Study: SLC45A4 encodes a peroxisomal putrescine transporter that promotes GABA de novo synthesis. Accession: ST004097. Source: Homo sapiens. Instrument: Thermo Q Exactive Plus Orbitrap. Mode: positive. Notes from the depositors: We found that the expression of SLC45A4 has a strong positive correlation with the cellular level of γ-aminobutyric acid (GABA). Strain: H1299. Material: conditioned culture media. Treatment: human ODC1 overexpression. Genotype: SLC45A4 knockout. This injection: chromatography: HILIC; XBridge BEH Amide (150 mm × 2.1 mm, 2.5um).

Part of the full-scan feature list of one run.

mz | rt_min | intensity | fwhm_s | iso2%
180.108 | 10.91 | 8.9e4 | 33 | -
131.111 | 10.91 | 8.6e4 | 33 | -
181.061 | 10.91 | 7.6e4 | 18 | -
89.090 | 10.91 | 5.8e4 | 45 | -
136.112 | 10.91 | 8.4e4 | 34 | -
176.117 | 10.91 | 5.3e4 | 19 | -
153.125 | 10.92 | 1.5e5 | 34 | -
127.098 | 10.92 | 2.9e5 | 36 | -
301.098 | 10.92 | 5.8e4 | 24 | -
219.095 | 10.92 | 5.3e4 | 25 | -
350.327 | 10.92 | 4.8e4 | 126 | -
380.255 | 10.93 | 4.8e4 | 21 | -
564.360 | 10.93 | 4.6e4 | 77 | -
146.092 | 10.96 | 8.7e4 | 39 | -
420.280 | 10.96 | 8.6e4 | 162 | -
157.170 | 10.96 | 4.5e4 | 28 | -
133.099 | 10.96 | 1.8e5 | 14 | -
154.123 | 10.96 | 4.7e4 | 3 | -
112.087 | 10.97 | 9.8e4 | 35 | -
393.298 | 10.97 | 6.7e4 | 180 | -
84.056 | 10.97 | 6.4e4 | 615 | -
650.396 | 10.97 | 5.5e4 | 5 | -
584.357 | 10.99 | 5.3e4 | 48 | -
540.330 | 11.05 | 5.1e4 | 11 | -
87.067 | 11.05 | 4.6e4 | 70 | -
200.201 | 11.07 | 4.5e4 | 15 | -
370.244 | 11.07 | 4.5e4 | 23 | -
628.383 | 11.09 | 5.2e4 | 6 | -
385.210 | 11.10 | 4.6e4 | 21 | -
120.104 | 11.15 | 5.3e4 | 30 | -
650.396 | 11.17 | 4.7e4 | 9 | -
121.088 | 11.18 | 2.4e5 | 35 | -
138.129 | 11.25 | 1.5e5 | 37 | -
205.143 | 11.25 | 4.6e4 | 26 | -
121.102 | 11.26 | 6.5e4 | 34 | -
140.138 | 11.27 | 6.9e4 | 40 | -
114.067 | 11.28 | 4.6e4 | 17 | -
121.125 | 11.31 | 1.4e5 | 37 | -
380.255 | 11.34 | 4.6e4 | 10 | -
139.087 | 11.36 | 4.6e4 | 18 | -
